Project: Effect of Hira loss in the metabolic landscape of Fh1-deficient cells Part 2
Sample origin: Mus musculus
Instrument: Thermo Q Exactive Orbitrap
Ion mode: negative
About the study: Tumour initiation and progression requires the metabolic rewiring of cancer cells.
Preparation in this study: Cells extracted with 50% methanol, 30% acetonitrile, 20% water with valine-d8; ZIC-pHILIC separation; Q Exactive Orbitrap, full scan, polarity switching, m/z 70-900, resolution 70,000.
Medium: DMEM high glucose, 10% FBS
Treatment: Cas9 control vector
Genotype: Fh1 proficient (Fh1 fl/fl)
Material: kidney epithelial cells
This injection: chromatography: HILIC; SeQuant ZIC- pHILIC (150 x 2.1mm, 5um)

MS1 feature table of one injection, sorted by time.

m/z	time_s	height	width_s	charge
85.030	561	7.6e5	10	-
200.054	561	5.8e5	21	-
139.007	561	3.2e5	14	-
454.241	561	2.7e5	14	-
401.076	561	2.4e5	11	-
118.064	561	2.3e5	21	-
531.185	561	1.9e5	17	-
298.168	561	1.7e5	11	-
226.109	561	1.5e5	75	-
265.148	561	1.4e5	17	-
195.078	561	1.3e5	10	-
141.017	561	1.3e5	12	-
127.040	561	1.2e5	19	-
186.038	561	1.1e5	19	-
307.095	562	3.8e5	21	-
430.157	562	1.9e5	7	-
114.028	562	1.8e5	43	-
375.154	562	1.3e5	12	-
298.066	562	1.2e5	10	-
229.072	562	1.1e5	11	-
233.044	562	1.0e5	14	-
256.086	562	9.6e4	10	-
280.104	563	9.5e5	19	1
391.065	563	4.3e5	9	-
188.093	563	4.1e5	36	-
546.172	563	3.9e5	26	-
75.009	563	3.1e5	55	-
329.124	563	1.4e5	24	-
239.078	563	1.3e5	10	-
136.991	563	9.9e4	11	-
519.145	563	9.4e4	31	-
381.203	563	9.4e4	10	-
117.929	563	9.0e4	15	-
250.094	563	8.7e4	5	-
211.001	565	4.0e5	10	-
529.171	565	1.8e5	15	-
369.085	565	1.7e5	7	-
225.062	565	1.6e5	22	-
83.014	565	1.5e5	16	-
102.028	565	1.2e5	39	-
418.172	565	1.1e5	37	-
125.900	565	1.0e5	5	-
143.035	566	1.1e6	34	-
87.009	566	9.8e5	11	-
218.078	566	2.2e5	12	-
80.917	566	2.1e5	44	-
72.993	566	1.9e5	42	-
465.198	566	1.6e5	12	-
174.077	566	1.2e5	6	-
361.125	566	1.0e5	9	-
310.115	567	6.8e5	7	-
95.014	567	2.6e5	50	-
265.048	567	2.5e5	6	-
166.975	567	1.6e5	9	-
153.017	567	1.3e5	6	-
525.219	567	1.1e5	9	-
181.061	567	1.1e5	10	-
445.083	567	9.0e4	31	-
244.171	567	8.4e4	10	-
199.001	568	6.5e5	11	-
116.929	568	4.8e5	50	-
176.056	568	4.4e5	11	-
194.049	568	4.2e5	10	-
379.065	568	4.0e5	9	-
290.088	568	2.6e5	10	-
244.119	568	2.3e5	34	-
218.010	568	1.9e5	5	-
222.122	568	1.4e5	20	-
374.113	568	1.3e5	6	-
158.046	568	1.2e5	9	-
216.088	568	1.2e5	16	-
326.053	568	1.2e5	5	-
405.119	568	8.8e4	6	-
305.045	570	6.8e5	52	-
436.113	570	6.4e5	12	1
415.103	570	3.4e5	6	-
382.049	570	3.3e5	7	-
431.092	570	2.2e5	9	-
482.092	570	2.0e5	5	-
472.118	570	1.6e5	7	-
273.000	570	1.5e5	4	-
492.121	570	1.2e5	10	-
172.993	570	1.1e5	10	-
592.196	570	1.1e5	7	-
219.164	570	9.9e4	5	-
433.114	571	5.5e5	9	-
123.990	571	3.4e5	10	-
585.125	571	2.8e5	9	-
278.981	571	2.7e5	48	-
460.111	571	1.9e5	6	-
206.010	571	1.9e5	7	-
263.071	571	1.4e5	17	-
149.061	571	1.2e5	15	-
221.984	571	8.9e4	7	-
353.090	571	8.4e4	11	-
521.034	572	2.7e5	7	-
251.165	572	2.4e5	85	-
646.049	572	1.6e5	11	-
324.016	572	1.4e5	5	-
710.140	572	1.2e5	6	-
124.038	572	1.2e5	14	-
835.155	572	9.1e4	5	-
182.059	572	8.6e4	11	-
306.067	573	6.6e5	17	-
145.123	573	1.8e5	75	-
122.033	573	1.6e5	12	-
624.067	575	6.9e5	9	1
749.082	575	4.7e5	9	-
99.009	575	2.1e5	58	-
320.092	575	1.7e5	12	-
374.037	575	1.6e5	10	-
107.050	575	1.6e5	10	-
189.041	575	1.0e5	17	-
85.030	576	6.8e5	5	-
874.098	576	3.1e5	9	1
243.985	576	1.6e5	15	-
881.168	576	1.6e5	9	-
771.063	576	1.1e5	7	-
452.168	576	1.1e5	17	-
73.030	577	9.5e5	10	-
115.040	577	6.2e5	48	-
79.957	577	3.7e5	20	-
93.001	577	2.5e5	163	-
164.000	577	1.2e5	11	-
79.957	578	9.0e5	16	-
631.141	578	6.0e5	11	1
505.107	578	4.4e5	7	-
630.121	578	3.7e5	7	-
756.157	578	3.4e5	10	-
106.981	578	2.6e5	17	-
755.137	578	2.1e5	5	-
250.020	578	1.3e5	10	-
200.174	578	1.2e5	7	-
111.947	578	1.2e5	5	-
125.004	580	1.0e6	14	-
184.061	580	4.0e5	95	-
286.060	580	2.7e5	12	-
112.041	580	1.6e5	45	-
122.025	580	1.4e5	21	-
124.023	581	7.1e5	5	-
245.114	581	5.0e5	16	-
762.211	581	2.9e5	7	-
306.087	581	2.8e5	26	-
123.902	581	2.5e5	27	-
169.123	581	1.3e5	24	-
79.955	581	8.3e4	15	-
73.030	582	9.0e5	6	-
123.992	582	7.1e5	9	-
268.104	582	5.5e5	9	-
637.196	582	5.4e5	9	-
364.093	582	4.7e5	12	-
376.138	582	2.3e5	12	-
215.093	582	2.1e5	34	-
112.999	582	2.0e5	6	-
511.161	582	1.7e5	6	-
255.077	582	1.7e5	4	-
277.059	582	1.0e5	11	-
294.179	582	1.0e5	24	-
279.077	583	9.7e5	15	1
140.072	583	9.1e5	128	1
112.052	583	5.9e5	223	-
123.997	583	3.0e5	7	-
763.230	583	2.6e5	11	-
346.128	583	2.5e5	11	-
345.143	583	2.4e5	12	-
187.061	583	2.1e5	34	-
86.025	583	1.9e5	72	-
88.049	583	1.6e5	14	-
187.097	583	1.6e5	9	-
144.067	583	1.5e5	39	-
170.082	583	1.2e5	39	-
465.198	583	1.2e5	7	-
124.036	583	1.2e5	11	-
692.245	583	1.2e5	6	-
818.277	583	1.1e5	10	-
328.117	584	7.2e5	11	-
643.250	584	3.4e5	10	-
297.047	584	2.3e5	161	-
171.014	584	2.1e5	9	-
78.958	584	1.9e5	12	-
304.061	584	1.6e5	9	-
768.264	584	1.5e5	9	-
894.300	584	1.4e5	7	-
194.059	584	9.6e4	19	-
316.117	586	1.0e6	14	1
292.073	586	7.3e5	15	-
638.215	586	5.7e5	14	-
300.086	586	4.9e5	12	-
769.285	586	3.3e5	11	1
78.959	586	3.0e5	14	-
341.150	586	2.7e5	15	-
154.055	586	2.0e5	7	-
693.263	586	1.9e5	11	-
349.162	586	1.9e5	15	-
89.038	586	1.6e5	7	-
167.011	586	1.5e5	15	-
299.101	586	1.4e5	11	-
131.059	586	1.3e5	6	-
95.980	586	1.2e5	44	-
261.132	586	1.2e5	6	-
824.334	586	1.1e5	10	-
241.072	586	1.1e5	12	-
275.054	586	9.5e4	12	-
73.030	587	8.6e5	16	-
513.199	587	7.6e5	11	1
130.051	587	5.9e5	6	-
152.996	587	4.3e5	14	-
202.084	587	3.1e5	11	-
213.017	587	3.0e5	15	-
303.097	587	2.6e5	14	-
137.036	587	2.2e5	30	-
201.077	587	2.2e5	35	-
348.087	587	2.1e5	10	-
294.070	587	2.1e5	14	-
442.125	587	2.0e5	10	-
895.318	587	1.9e5	11	-
79.526	587	1.4e5	11	-
111.009	587	1.4e5	27	-
211.134	587	1.4e5	37	-
283.106	587	1.1e5	9	-
303.145	587	9.9e4	9	-
411.166	588	1.0e6	16	1
230.020	588	6.8e5	15	-
575.200	588	6.8e5	10	1
644.270	588	5.5e5	11	-
185.155	588	3.6e5	226	-
181.027	588	3.5e5	12	-
162.077	588	3.3e5	10	-
78.959	588	3.2e5	6	-
125.001	588	2.8e5	15	-
189.077	588	2.3e5	31	-
88.044	588	2.3e5	9	-
88.048	588	1.9e5	5	-
258.039	588	1.7e5	10	-
775.339	588	1.6e5	9	-
124.122	588	1.4e5	34	-
557.188	588	1.3e5	7	-
88.032	588	1.3e5	9	-
199.098	588	1.2e5	39	-
321.050	588	1.2e5	9	-
368.125	588	1.1e5	25	-
286.138	588	9.8e4	32	-
125.900	588	9.6e4	34	-
185.046	588	8.8e4	28	-
123.971	588	8.8e4	11	-
155.059	589	3.8e5	26	-
144.111	589	3.6e5	226	-
110.072	589	3.2e5	25	-
423.158	589	3.0e5	14	-
191.020	589	2.8e5	26	-
93.046	589	2.8e5	25	-
133.087	589	2.0e5	34	-
394.147	589	1.6e5	16	-
93.019	589	1.5e5	35	-
832.304	589	1.4e5	10	-
639.217	589	1.1e5	15	-
194.082	589	8.4e4	28	-
92.026	591	1.6e5	19	-
668.269	591	1.3e5	12	-
152.044	591	1.3e5	16	-
174.077	591	1.1e5	22	-
99.020	591	1.0e5	11	-
139.023	591	9.1e4	45	-
162.060	591	8.6e4	13	-
182.075	591	8.4e4	30	-
146.013	591	8.2e4	19	-
269.983	591	8.1e4	12	-
239.140	592	6.5e5	148	-
192.988	592	2.2e5	16	-
228.064	592	1.6e5	12	-
645.272	592	1.1e5	9	-
175.061	592	9.7e4	25	-
336.142	593	2.8e5	23	-
127.051	593	1.8e5	15	-
223.134	593	1.3e5	12	-
262.145	593	9.4e4	32	-
264.161	593	8.4e4	24	-
309.132	594	6.7e5	21	-
131.046	594	1.4e5	16	-
94.030	594	8.5e4	12	-
303.084	596	5.7e5	17	1
354.073	596	1.8e5	22	-
173.082	596	9.5e4	30	-
413.135	597	9.1e5	11	1
371.137	597	9.8e4	20	-
545.223	598	3.3e5	10	-
622.219	598	1.1e5	9	-
428.215	598	9.5e4	14	-
253.988	598	8.8e4	23	-
121.051	598	8.6e4	31	-
282.066	598	8.2e4	15	-
143.556	599	2.7e5	11	-
567.206	599	8.7e4	9	-
365.116	601	7.6e5	10	1
310.102	601	3.4e5	11	-
499.208	601	1.7e5	10	-
521.190	601	1.1e5	10	-
219.164	601	1.1e5	30	-
243.088	601	1.0e5	19	-
435.117	601	9.7e4	10	-
183.103	601	8.6e4	25	-
159.103	601	8.2e4	25	-
214.072	602	1.8e5	37	-
496.118	602	1.4e5	8	-
385.116	602	9.9e4	10	-
207.938	602	8.9e4	11	-
219.167	602	8.5e4	15	-
73.030	603	8.7e5	7	-
239.014	603	5.6e5	9	-
420.119	603	3.9e5	10	1
255.009	603	2.1e5	10	-
263.082	603	1.8e5	10	-
106.041	603	1.4e5	4	-
348.097	603	1.4e5	11	-
148.005	603	9.4e4	11	-
378.098	603	8.7e4	10	-
290.092	604	8.7e5	11	1
114.056	604	5.4e5	65	-
392.195	604	1.6e5	20	-
370.016	604	9.0e4	8	-
321.096	604	8.4e4	9	-
285.064	606	3.8e5	11	-
100.986	606	2.0e5	31	-
450.103	606	2.0e5	10	-
466.168	606	1.7e5	15	-
227.971	606	1.4e5	9	-
134.895	606	9.3e4	21	-
530.188	606	8.9e4	9	-
365.150	607	2.8e5	16	1
281.978	607	2.0e5	10	-
297.056	607	1.4e5	10	-
176.044	607	1.3e5	7	-
496.152	607	9.0e4	9	-
80.917	608	1.3e5	24	-
135.082	608	1.2e5	35	-
206.047	608	9.7e4	7	-
331.114	608	9.2e4	10	-
90.971	608	8.8e4	9	-
73.030	611	8.2e5	9	-
276.064	611	3.9e5	8	-
322.114	611	3.0e5	8	1
334.106	611	1.6e5	5	-
487.152	611	1.5e5	5	-
194.906	611	8.1e4	14	-
325.126	612	7.1e5	10	1
300.131	612	5.3e5	9	1
327.141	612	5.1e5	14	1
229.083	612	3.3e5	28	-
319.028	612	3.0e5	9	-
331.072	612	1.7e5	21	-
292.059	612	1.7e5	11	-
444.116	612	9.8e4	5	-
457.168	613	2.7e5	8	-
567.238	613	1.9e5	29	-
245.078	613	1.7e5	9	-
547.183	613	1.5e5	6	-
379.131	614	2.5e5	10	-
504.145	614	1.3e5	11	-
244.171	614	9.8e4	14	-
246.057	614	9.1e4	15	-
314.113	616	8.6e5	10	1
145.041	616	7.2e5	15	-
241.012	616	4.4e5	9	-
336.095	616	3.8e5	10	-
402.165	616	3.2e5	15	-
115.921	616	3.0e5	20	-
459.170	616	2.9e5	19	-
239.077	616	1.8e5	6	-
385.147	617	6.7e5	11	1
102.056	617	5.8e5	28	-
110.025	617	1.9e5	75	-
482.168	617	1.8e5	10	-
74.025	617	1.7e5	5	-
203.021	617	1.6e5	24	-
127.056	617	1.4e5	6	-
106.017	617	1.2e5	10	-
196.029	617	1.1e5	4	-
131.071	617	1.1e5	57	-
97.041	618	2.1e5	19	-
181.039	618	1.9e5	10	-
155.108	618	1.8e5	61	-
194.046	618	1.5e5	9	-
358.156	618	1.2e5	9	-
98.025	619	1.1e6	69	-
107.025	619	1.1e6	12	-
117.019	619	8.7e5	36	-
403.556	619	7.0e5	12	2
243.039	619	7.0e5	20	-
475.148	619	2.1e5	16	-
82.030	619	1.9e5	26	-
197.055	619	1.8e5	16	-
254.698	619	1.5e5	12	-
232.102	619	1.3e5	6	-
73.030	621	8.5e5	6	-
145.109	621	8.0e5	9	-
145.013	621	7.1e5	7	-
808.120	621	7.1e5	12	1
145.051	621	6.3e5	12	-
109.041	621	5.1e5	12	-
607.228	621	2.5e5	16	-
